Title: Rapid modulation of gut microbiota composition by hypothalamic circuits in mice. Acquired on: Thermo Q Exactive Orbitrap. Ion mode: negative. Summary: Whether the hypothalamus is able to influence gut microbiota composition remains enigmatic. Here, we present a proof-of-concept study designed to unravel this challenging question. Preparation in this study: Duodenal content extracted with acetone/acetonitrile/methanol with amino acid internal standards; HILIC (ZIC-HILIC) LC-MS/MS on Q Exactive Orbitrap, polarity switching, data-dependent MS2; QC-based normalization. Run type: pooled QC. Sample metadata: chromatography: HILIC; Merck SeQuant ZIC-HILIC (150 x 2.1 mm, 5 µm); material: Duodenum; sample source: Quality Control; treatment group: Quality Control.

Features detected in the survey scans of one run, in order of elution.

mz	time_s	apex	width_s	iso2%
191.0206	788	4.6e4	32	-
121.0056	788	4.6e4	29	-
314.9055	788	4.5e4	26	-
180.9319	788	4.5e4	22	-
173.0101	788	4.4e4	64	-
238.0207	788	4.4e4	26	-
118.9054	788	4.3e4	22	-
401.2914	788	3.6e4	42	-
221.9034	788	3.4e4	26	-
322.9142	788	3.3e4	19	-
157.9773	791	1.7e5	38	-
248.9604	791	1.3e5	35	-
187.8618	791	1.3e5	22	-
182.9816	791	1.3e5	125	-
159.9731	791	1.1e5	35	-
133.0208	791	8.6e4	42	-
72.9933	791	6.1e4	55	-
96.9612	791	4.9e4	26	-
222.9161	791	3.8e4	26	-
201.0024	791	3.5e4	19	-
132.9557	791	3.4e4	32	-
162.9411	791	3.4e4	29	-
62.9854	791	3.3e4	64	-
280.0285	791	2.9e4	29	-
129.0326	791	2.7e4	38	-
91.0273	794	3.8e5	19	-
119.9483	794	2.1e5	32	-
130.9586	794	9.1e4	42	-
124.9853	794	5.5e4	22	-
69.0094	794	5.5e4	26	-
107.9951	794	5.3e4	58	-
147.9642	794	4.0e4	26	-
207.9194	794	3.7e4	19	-
265.9503	794	3.2e4	29	-
153.0318	794	3.1e4	22	-
371.2669	794	3.1e4	45	-
132.9477	794	2.9e4	22	-
267.1460	797	1.5e5	13	-
63.9926	797	6.8e4	74	-
258.9156	797	6.7e4	74	-
91.9909	797	5.3e4	77	-
214.8805	797	4.8e4	35	-
183.0053	797	4.6e4	103	-
94.9726	797	4.5e4	93	-
68.9958	801	3.4e5	26	-
174.0417	801	3.8e4	35	-
156.0676	801	3.1e4	32	-
271.2279	801	2.9e4	26	-
91.0287	804	2.7e5	16	-
422.0605	804	7.2e4	19	-
173.0576	804	4.0e4	55	-
186.9347	804	3.9e4	64	-
152.0609	804	3.8e4	35	-
208.0549	804	3.7e4	48	-
151.0624	804	3.5e4	58	-
73.0296	804	3.1e4	67	-
354.0728	807	2.4e5	19	-
333.0591	807	2.2e5	22	-
292.0721	807	1.8e5	13	-
576.1940	807	4.3e4	13	-
273.0201	810	5.8e5	13	-
370.0887	810	4.5e5	19	-
319.0912	810	2.8e5	19	-
317.0102	810	1.6e5	13	-
627.1933	810	9.8e4	13	-
255.0098	810	8.4e4	13	-
310.9319	810	6.5e4	26	-
294.0693	810	5.1e4	13	-
91.0975	810	3.5e4	35	-
152.9970	810	3.0e4	23	-
311.2228	810	2.9e4	26	-
386.0335	813	2.3e5	16	-
135.0197	813	1.4e5	54	-
296.9816	813	1.2e5	29	-
312.9292	813	4.9e4	13	-
156.0063	813	3.8e4	45	-
161.0579	817	4.3e5	13	-
262.1045	817	6.8e4	19	-
138.9861	817	5.7e4	13	-
182.9976	820	1.1e5	77	-
606.0744	823	3.3e5	16	-
175.0258	823	2.1e5	64	-
136.8644	823	1.9e5	151	-
116.9299	823	1.1e5	68	-
229.0049	823	9.3e4	35	-
628.0579	823	8.7e4	13	-
94.0122	823	7.3e4	315	-
287.0012	823	6.1e4	16	-
233.9304	823	5.2e4	106	-
82.9466	823	4.8e4	142	-
124.0164	823	3.7e4	16	-
143.0726	823	3.1e4	87	-
267.9527	823	2.9e4	32	-
141.0206	823	2.0e4	23	-
132.8691	826	5.9e5	154	-
140.9873	826	4.8e5	254	-
68.9958	826	3.6e5	32	-
248.9220	826	3.0e5	61	-
164.9581	826	2.7e5	61	-
259.1046	826	2.1e5	10	-
157.0128	826	1.6e5	23	-
181.9482	826	1.4e5	61	-
182.9829	826	1.4e5	80	-
540.0534	826	7.6e4	13	-
135.9722	826	6.9e4	71	-
221.9033	826	5.0e4	55	-
124.9853	826	5.0e4	58	-
194.9471	826	4.2e4	26	-
62.9854	826	3.9e4	55	-
172.9423	826	3.3e4	23	-
362.8755	826	2.7e4	61	-
134.8664	830	3.1e5	157	-
159.9663	830	1.1e5	61	-
322.0448	830	6.3e4	16	-
423.0812	830	4.9e4	16	-
224.0416	830	4.6e4	51	-
141.0319	830	4.0e4	23	-
117.0571	830	3.9e4	96	-
185.0133	830	3.2e4	19	-
213.9115	830	3.2e4	51	-
299.9187	830	2.9e4	16	-
249.9219	830	2.7e4	23	-
182.9233	830	2.6e4	80	-
220.9622	830	2.5e4	23	-
254.0154	833	8.6e4	55	-
248.0778	833	5.1e4	48	-
262.9896	833	4.5e4	42	-
170.9454	833	4.0e4	55	-
233.9358	833	3.9e4	26	-
254.9265	833	3.8e4	55	-
238.0207	833	2.3e4	16	-
232.0941	836	2.6e5	13	-
232.9447	836	9.5e4	64	-
423.2752	836	4.7e4	151	-
236.0054	836	4.0e4	16	-
209.9348	836	3.6e4	39	-
297.1131	836	2.8e4	29	-
514.2836	836	2.6e4	26	-
172.9588	839	1.5e5	68	-
248.9604	839	1.4e5	61	-
154.9294	839	7.1e4	58	-
292.1149	839	4.6e4	19	-
266.9249	839	3.4e4	26	-
265.9505	842	5.2e4	52	-
194.9249	842	4.6e4	61	-
126.9063	842	4.4e4	55	-
90.9812	846	4.0e5	67	-
91.0287	846	2.0e5	22	-
304.2362	846	3.7e4	70	-
158.0582	849	1.6e5	267	-
180.9008	849	6.4e4	35	-
136.0357	849	6.3e4	96	-
61.9900	849	4.4e4	29	-
275.9059	849	3.9e4	39	-
311.2231	849	3.8e4	39	-
224.9997	849	3.7e4	55	-
173.0941	849	3.7e4	83	-
155.8754	849	3.4e4	93	-
218.0788	852	1.4e5	16	-
207.9192	852	8.0e4	42	-
185.8666	852	6.7e4	39	-
142.9829	852	6.4e4	64	-
286.9506	852	6.0e4	29	-
73.9707	852	3.8e4	29	-
145.9509	852	3.7e4	35	-
146.9841	852	3.6e4	39	-
174.0029	855	1.6e5	55	-
148.9713	855	9.3e4	55	-
159.9730	859	1.2e5	58	-
258.9156	859	1.1e5	68	-
112.9386	859	5.8e4	13	-
158.8478	859	4.8e4	48	-
238.9320	859	4.4e4	51	-
136.9111	859	3.0e4	19	-
102.9578	862	1.8e5	58	-
90.9824	862	1.8e5	16	-
197.9638	862	1.3e5	61	-
237.9504	862	8.1e4	55	-
326.9035	862	7.8e4	48	-
116.9085	862	3.7e4	52	-
144.9786	862	2.3e4	19	-
91.0275	865	4.1e5	42	-
119.9483	865	3.8e5	55	-
180.9740	865	2.6e5	64	-
218.9641	865	2.2e5	64	-
157.0129	865	1.9e5	42	-
216.8774	865	1.2e5	32	-
210.9322	865	1.1e5	55	-
313.9309	865	7.8e4	48	-
113.0564	865	7.3e4	263	-
241.8993	865	6.1e4	42	-
88.0045	865	5.2e4	196	-
196.9476	865	4.8e4	29	-
211.9140	865	4.8e4	61	-
295.2279	865	4.6e4	209	-
185.0131	865	3.7e4	45	-
168.9822	865	3.1e4	29	-
162.8402	868	5.7e5	48	-
214.8806	868	3.6e5	42	-
68.9958	868	3.5e5	23	-
208.9352	868	2.4e5	58	-
164.8371	868	1.9e5	51	-
121.9453	868	1.3e5	55	-
229.0053	868	1.0e5	58	-
236.9535	868	9.3e4	55	-
197.8906	868	5.8e4	19	-
249.9347	868	5.4e4	19	-
84.9912	868	4.8e4	103	-
170.8718	868	4.7e4	55	-
231.9440	868	3.9e4	35	-
191.8560	871	1.1e5	42	-
159.8798	871	8.4e4	48	-
164.9485	871	6.3e4	19	-
114.9911	871	5.5e4	145	-
161.8769	871	5.4e4	26	-
185.0575	871	5.1e4	119	-
181.9386	871	4.6e4	26	-
90.9813	875	4.3e5	19	-
104.9551	875	6.6e4	58	-
91.9909	875	4.8e4	35	-
138.8614	875	4.0e4	26	-
381.0296	878	6.0e4	13	-
243.0625	878	4.2e4	29	-
313.0984	878	3.6e4	106	-
245.0544	881	4.0e5	26	-
317.0104	881	1.1e5	13	-
280.0356	881	9.2e4	26	-
92.0351	881	5.9e4	167	-
272.0902	881	5.4e4	22	-
373.9951	881	4.2e4	22	-
84.9437	881	4.0e4	83	-
153.0317	881	3.9e4	100	-
411.1307	884	2.5e5	13	-
273.0200	884	1.4e5	38	-
479.1174	884	9.3e4	19	-
274.0698	884	6.9e4	13	-
428.1207	884	6.4e4	16	-
173.0577	884	4.4e4	38	-
78.9587	884	3.2e4	61	-
312.9292	884	2.8e4	26	-
192.0676	884	2.4e4	26	-
296.0517	887	2.8e5	26	-
218.0361	887	1.8e5	26	-
267.1460	887	1.2e5	10	-
182.9976	887	1.1e5	48	-
364.0392	887	9.0e4	22	-
122.9866	887	6.9e4	16	-
547.1045	887	4.9e4	16	-
196.0552	887	4.8e4	42	-
160.0415	887	3.6e4	42	-
496.1076	887	3.0e4	19	-
156.0677	887	2.8e4	35	-
91.0275	891	3.9e5	35	-
310.9319	891	5.8e4	19	-
308.0504	891	2.3e4	13	-
192.0345	891	2.2e4	16	-
313.0419	894	6.8e4	22	-
91.0223	894	6.5e4	64	-
173.0100	894	3.0e4	42	-
72.9933	897	6.9e4	77	-
400.2791	897	4.7e4	77	-
138.8614	897	3.3e4	19	-
178.0520	900	2.7e4	19	-
280.0261	903	2.6e5	19	-
377.9935	903	1.6e5	13	-
348.0139	903	1.1e5	16	-
88.9886	903	1.1e5	19	-
246.9877	903	8.6e4	58	-
249.9423	903	7.7e4	22	-
267.9526	903	6.8e4	16	-
343.0219	903	4.9e4	13	-
176.8441	903	3.0e4	52	-
160.8981	903	2.8e4	32	-
197.9123	903	2.8e4	13	-
247.9883	903	2.7e4	32	-
196.9240	907	5.9e5	10	-
164.9485	907	5.1e5	26	-
98.9569	907	3.4e5	13	-
90.9819	907	2.9e5	16	-
237.8884	907	2.7e5	13	-
232.9319	907	2.2e5	26	-
124.9853	907	2.0e5	19	-
187.9426	907	1.8e5	26	-
336.8588	907	1.7e5	10	-
159.9664	907	1.5e5	19	-
186.9303	907	1.0e5	29	-
229.9376	907	9.7e4	22	-
196.8856	907	9.1e4	19	-
238.8919	907	8.0e4	13	-
191.0206	907	7.4e4	16	-
192.9488	907	6.5e4	13	-
233.9304	907	6.4e4	22	-
140.0132	907	5.5e4	128	-
186.9345	907	4.5e4	26	-
73.9708	907	4.1e4	35	-
451.2704	907	2.7e4	26	-
156.9168	907	2.6e4	26	-
181.9387	910	3.6e5	35	-
68.9958	910	3.5e5	42	-
154.9199	910	9.2e4	22	-
243.0238	910	7.4e4	13	-
156.0063	910	2.4e4	23	-
182.9230	910	2.3e4	32	-
247.0308	913	4.1e5	16	-
248.9220	913	2.9e5	32	-
182.9978	913	1.2e5	48	-
124.0208	913	4.5e4	42	-
249.0266	913	4.3e4	26	-
157.9773	916	2.0e5	64	-
175.0258	916	1.3e5	48	-
243.8993	916	9.5e4	52	-
254.9169	916	5.9e4	26	-
62.9854	916	4.1e4	222	-
139.0049	916	3.5e4	87	-
125.0006	916	3.4e4	48	-
152.0608	916	2.6e4	16	-
94.9726	919	5.0e4	71	-
217.9924	919	4.4e4	42	-
155.0474	923	7.2e4	112	-
232.9358	923	5.5e4	19	-
143.8662	923	5.2e4	45	-
132.9556	923	4.8e4	32	-
254.0153	926	5.1e4	55	-
134.0009	926	4.3e4	64	-
248.0776	926	4.3e4	84	-
75.0090	929	4.7e5	215	-
91.0275	929	4.6e5	26	-
102.0206	929	2.6e5	13	-
142.0520	929	2.5e5	13	-
116.0367	929	2.5e5	13	-
165.0427	929	2.1e5	13	-
144.0314	929	2.0e5	13	-
313.2384	929	1.1e5	19	-
187.0985	929	1.1e5	16	-
229.0057	929	1.0e5	35	-
171.0787	929	6.9e4	58	-
174.0417	929	6.1e4	23	-
140.0366	929	5.8e4	93	-
201.1252	929	5.7e4	71	-
181.0377	929	5.5e4	205	-
159.0674	929	5.0e4	257	-
173.0941	929	4.9e4	36	-
158.0470	929	4.2e4	48	-
220.9625	929	4.0e4	71	-
82.9466	929	3.5e4	52	-
255.8218	929	3.0e4	23	-
185.0940	929	3.0e4	55	-
243.0624	929	2.7e4	23	-
182.9972	932	1.3e5	106	-
232.9230	932	3.6e4	36	-
156.0676	932	3.4e4	71	-
121.0056	932	3.0e4	35	-
91.0151	936	1.3e5	32	-
146.9245	936	5.1e4	148	-
104.9551	936	5.1e4	42	-
240.9110	936	4.7e4	151	-
110.9865	936	2.8e4	16	-
91.0229	939	9.0e4	23	-
186.8985	939	6.1e4	48	-
93.0107	939	5.7e4	32	-
326.9035	939	4.7e4	48	-
216.9378	939	3.7e4	26	-
84.0097	939	3.6e4	64	-
138.8615	939	2.9e4	26	-
91.0274	942	4.1e5	35	-
248.9604	942	1.1e5	48	-
141.8691	942	8.7e4	52	-
212.8854	942	6.7e4	55	-
197.8905	942	6.5e4	45	-
294.9535	942	5.3e4	35	-
245.8950	942	3.5e4	58	-
188.8955	942	3.2e4	42	-
144.9246	942	2.8e4	32	-
209.9496	945	1.2e5	32	-
130.9585	945	1.1e5	157	-
258.9156	945	1.0e5	55	-
130.9849	945	8.2e4	45	-
161.8436	945	5.3e4	48	-
208.9615	945	4.7e4	35	-
170.8342	945	3.0e4	26	-
160.0627	945	2.6e4	42	-
91.0265	948	2.5e5	13	-
226.9666	948	1.5e5	39	-
90.9885	948	9.2e4	35	-
146.9732	948	5.9e4	16	-
150.9481	948	3.6e4	19	-
123.0628	952	4.3e5	16	-
130.0886	952	4.0e5	13	-
91.0286	952	2.9e5	13	-
209.0673	952	2.6e5	13	-
148.0451	952	2.5e5	13	-
154.0588	952	2.1e5	13	-
179.0572	952	2.0e5	13	-
219.0151	952	1.8e5	13	-
228.9993	952	1.7e5	22	-
170.8718	952	8.2e4	42	-
197.0675	952	7.8e4	19	-
122.8955	952	5.7e4	48	-
225.0000	952	4.9e4	48	-
275.9057	952	4.5e4	48	-
